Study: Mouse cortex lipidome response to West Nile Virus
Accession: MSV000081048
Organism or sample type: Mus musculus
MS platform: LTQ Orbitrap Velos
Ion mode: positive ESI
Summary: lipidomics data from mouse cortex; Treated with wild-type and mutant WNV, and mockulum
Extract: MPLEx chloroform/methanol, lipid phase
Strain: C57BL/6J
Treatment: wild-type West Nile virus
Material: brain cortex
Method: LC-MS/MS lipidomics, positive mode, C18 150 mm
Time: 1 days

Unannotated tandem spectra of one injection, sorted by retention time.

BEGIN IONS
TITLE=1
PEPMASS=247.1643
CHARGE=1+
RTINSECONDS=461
107.0433 31
123.1029 20
130.0282 999
135.1529 59
145.1713 35
149.1540 18
159.9641 37
163.1286 30
173.1660 16
177.0938 230
184.0715 26
187.0738 37
201.0838 18
229.1411 293
END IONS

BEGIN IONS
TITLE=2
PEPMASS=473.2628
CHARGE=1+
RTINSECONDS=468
101.9753 114
119.0850 211
128.9533 210
221.1096 288
222.1145 149
233.0828 576
235.0813 225
336.2498 131
360.1481 300
361.1544 663
384.3021 135
399.3410 124
434.2952 114
473.2677 999
END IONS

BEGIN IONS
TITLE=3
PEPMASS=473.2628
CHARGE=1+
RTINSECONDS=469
235.0373 123
391.2258 74
410.2407 177
413.1271 111
415.2338 143
417.3141 68
427.2698 129
428.3855 283
437.3141 91
438.3207 110
445.3181 66
454.3431 158
455.2036 999
456.1937 434
END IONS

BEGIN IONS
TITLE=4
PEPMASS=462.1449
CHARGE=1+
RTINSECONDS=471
119.1562 32
296.1885 17
297.1283 36
332.1781 13
345.3254 14
398.2688 17
399.2450 73
402.3555 12
416.3241 292
417.1972 999
418.0443 15
443.2854 26
444.2650 85
445.2149 350
END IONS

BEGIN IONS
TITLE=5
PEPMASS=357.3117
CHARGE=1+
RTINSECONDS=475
114.9988 35
133.0797 30
172.1450 197
196.1550 64
212.1490 153
214.1732 36
245.1190 136
269.0220 41
276.1902 30
294.2496 302
312.2155 999
329.3719 42
339.2487 249
340.1202 55
END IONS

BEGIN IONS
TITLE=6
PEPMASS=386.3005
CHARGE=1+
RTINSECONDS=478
169.1872 82
280.0136 71
284.1987 85
301.1498 70
306.1341 90
323.2734 999
324.7370 74
326.0711 113
328.2009 90
341.1613 292
350.2937 68
368.3150 627
369.3102 86
370.2383 89
END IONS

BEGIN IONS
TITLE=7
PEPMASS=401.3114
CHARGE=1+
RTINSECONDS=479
201.0245 225
255.2610 165
257.2545 81
289.1727 94
300.0990 81
301.2307 70
329.2250 102
341.3132 79
343.2523 78
356.3086 115
357.2272 74
365.3845 140
383.2949 999
384.0947 135
END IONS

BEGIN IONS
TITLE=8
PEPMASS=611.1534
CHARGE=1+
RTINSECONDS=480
281.0289 10
355.0123 139
356.0019 193
371.2316 11
372.1483 13
422.9675 11
499.0460 24
555.0428 999
578.1258 10
593.1990 14
594.1243 12
END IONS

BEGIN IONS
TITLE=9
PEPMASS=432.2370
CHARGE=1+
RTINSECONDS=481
98.9841 999
208.9528 140
210.9499 140
212.9485 18
216.1228 43
217.1260 39
218.1289 32
220.0877 22
244.9962 41
261.1155 17
321.0289 29
331.1273 31
377.0904 44
432.2406 118
END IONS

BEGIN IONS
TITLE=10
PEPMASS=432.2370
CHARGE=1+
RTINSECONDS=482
208.8870 90
210.8805 117
244.9778 100
261.2112 70
279.0689 157
318.9630 115
319.9676 100
320.9547 999
321.9412 167
322.9115 515
377.0779 579
387.2582 80
414.2520 129
415.3200 95
END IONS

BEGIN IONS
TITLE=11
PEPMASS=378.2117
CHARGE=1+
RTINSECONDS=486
186.9489 264
217.1454 133
223.0175 221
224.2439 292
249.0825 480
250.0930 113
251.0286 159
252.2542 167
292.8630 415
295.1259 174
332.3544 120
333.1012 113
360.1652 999
361.1447 506
END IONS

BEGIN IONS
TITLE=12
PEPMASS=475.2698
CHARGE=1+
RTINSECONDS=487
303.1898 116
373.9815 82
389.7446 129
390.9764 85
401.2439 93
412.0840 255
416.2559 101
417.1798 101
429.7655 133
431.9530 108
439.6690 107
443.2524 125
457.1755 999
458.1576 391
END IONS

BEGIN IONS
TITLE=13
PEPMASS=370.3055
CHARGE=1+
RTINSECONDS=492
194.1292 52
208.0984 55
220.1337 36
294.3639 42
307.0408 56
312.0994 46
316.3647 32
325.2219 263
328.0545 56
334.2215 999
335.1890 49
352.2577 111
353.2686 134
370.3069 26
END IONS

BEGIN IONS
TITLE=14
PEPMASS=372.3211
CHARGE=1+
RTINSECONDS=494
128.9890 56
147.0172 43
148.0266 49
242.1285 120
259.1743 60
260.1060 217
287.0124 44
309.2094 166
327.1485 315
334.2029 434
336.3238 97
354.2810 133
355.1177 166
356.0202 999
END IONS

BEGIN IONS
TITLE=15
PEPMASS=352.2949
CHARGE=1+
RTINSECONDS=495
226.0767 91
261.0847 52
265.1766 93
271.0134 45
282.1901 51
289.2088 121
292.1483 42
294.2995 56
296.3258 60
308.2946 73
317.1034 47
322.2424 55
334.1570 999
335.1634 162
END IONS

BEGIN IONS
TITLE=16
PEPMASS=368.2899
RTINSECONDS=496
103.0758 201
128.9538 373
165.0870 127
165.0957 132
225.1560 167
260.0351 174
261.0649 182
263.2338 194
323.8691 214
327.0780 999
332.2188 568
368.2887 350
END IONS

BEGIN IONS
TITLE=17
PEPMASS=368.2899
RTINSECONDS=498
242.0955 149
276.2149 162
292.3654 123
294.0935 121
295.3087 209
305.2247 247
309.0623 105
310.2341 612
323.1991 892
327.1263 320
332.2379 349
340.2583 124
350.2169 999
351.2862 780
END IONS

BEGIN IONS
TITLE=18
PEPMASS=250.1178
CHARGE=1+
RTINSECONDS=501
81.0784 318
84.0988 15
130.0352 14
142.0454 63
169.9984 999
171.1348 18
208.0198 219
215.2318 17
219.0525 10
222.2052 19
232.1640 114
233.2007 63
END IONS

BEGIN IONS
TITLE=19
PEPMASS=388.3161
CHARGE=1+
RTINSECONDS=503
163.1261 38
261.2931 11
278.1971 287
294.2731 19
296.1953 295
303.2080 24
325.2644 56
331.1107 276
332.1208 999
342.1146 36
343.1762 509
352.2998 76
370.1142 39
371.1588 43
END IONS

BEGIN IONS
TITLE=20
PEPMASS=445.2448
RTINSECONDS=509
220.9950 30
222.9569 41
343.1056 41
360.0509 95
381.2709 42
386.7450 28
387.4390 30
400.1223 34
400.8659 28
409.3895 56
410.3607 33
413.2293 226
427.1841 326
428.9753 999
END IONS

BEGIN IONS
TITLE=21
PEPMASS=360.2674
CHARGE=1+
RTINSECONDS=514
99.0972 57
200.0781 103
207.0615 82
214.0486 108
274.9258 149
278.1476 190
300.3511 164
314.2589 70
315.2014 194
328.2065 999
340.2349 60
342.3276 476
343.1782 158
358.1407 88
END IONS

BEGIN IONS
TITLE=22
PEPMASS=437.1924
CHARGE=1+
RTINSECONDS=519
98.9841 267
109.1022 11
115.9793 11
119.9237 11
128.9534 46
136.9393 9
210.9490 58
212.9470 24
268.0081 9
313.7666 9
321.0233 12
437.1934 999
END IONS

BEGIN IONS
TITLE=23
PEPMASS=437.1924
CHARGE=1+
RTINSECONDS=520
212.9974 116
317.0546 72
322.8956 736
324.9491 999
327.0733 143
352.1336 131
374.2080 70
377.1626 127
392.2613 322
401.2642 71
405.2415 98
419.3433 728
420.3232 156
422.2707 61
END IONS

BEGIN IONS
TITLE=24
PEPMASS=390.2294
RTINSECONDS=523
162.9919 68
220.1178 200
237.2144 347
249.1636 67
293.2141 87
332.0659 60
333.1321 142
334.1606 999
334.9797 159
345.1463 73
352.3201 67
359.1966 59
372.1308 263
373.2518 206
END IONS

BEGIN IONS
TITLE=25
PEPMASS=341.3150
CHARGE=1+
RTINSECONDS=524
95.0857 32
97.1006 30
121.1012 28
128.9534 168
170.0965 36
179.0610 42
206.0728 314
234.9184 29
258.0443 999
259.0482 58
287.1317 53
323.1079 177
324.9863 156
325.9858 58
END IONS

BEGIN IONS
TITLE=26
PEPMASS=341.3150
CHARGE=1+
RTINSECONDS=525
84.0542 123
129.0423 69
157.0799 66
193.0661 174
206.0811 101
243.0714 56
258.0709 358
285.2707 142
305.2322 112
309.2415 98
310.1834 59
323.1837 999
324.1801 135
325.1090 73
END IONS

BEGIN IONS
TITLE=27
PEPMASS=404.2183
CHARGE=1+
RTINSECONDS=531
113.0593 24
128.9531 53
140.0260 41
170.0963 79
182.1532 58
199.1807 49
206.0721 222
221.1099 39
265.2266 83
304.1509 24
321.1719 999
370.1915 92
386.1430 87
387.2186 454
END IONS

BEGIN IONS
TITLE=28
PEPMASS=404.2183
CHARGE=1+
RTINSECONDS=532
186.0070 39
193.0953 43
199.2135 91
232.1566 51
263.2550 75
304.2638 53
318.9556 46
321.0963 696
341.1780 50
344.2864 64
360.1241 93
368.2485 97
386.2749 405
387.2285 999
END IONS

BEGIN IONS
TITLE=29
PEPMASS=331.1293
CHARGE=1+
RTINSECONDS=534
83.0142 78
101.0902 32
174.9426 589
181.0167 49
226.9957 82
231.0044 477
254.9974 12
259.0620 13
271.1281 14
274.9879 999
276.1199 13
287.2601 12
301.1476 13
313.2421 28
END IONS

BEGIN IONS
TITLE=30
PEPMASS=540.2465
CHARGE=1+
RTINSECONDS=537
127.0153 131
175.0155 28
179.0464 131
181.0256 399
195.0411 235
209.0570 82
227.0461 75
257.0574 40
283.1089 207
313.1194 658
369.1817 920
383.0645 80
439.1271 999
495.1899 758
END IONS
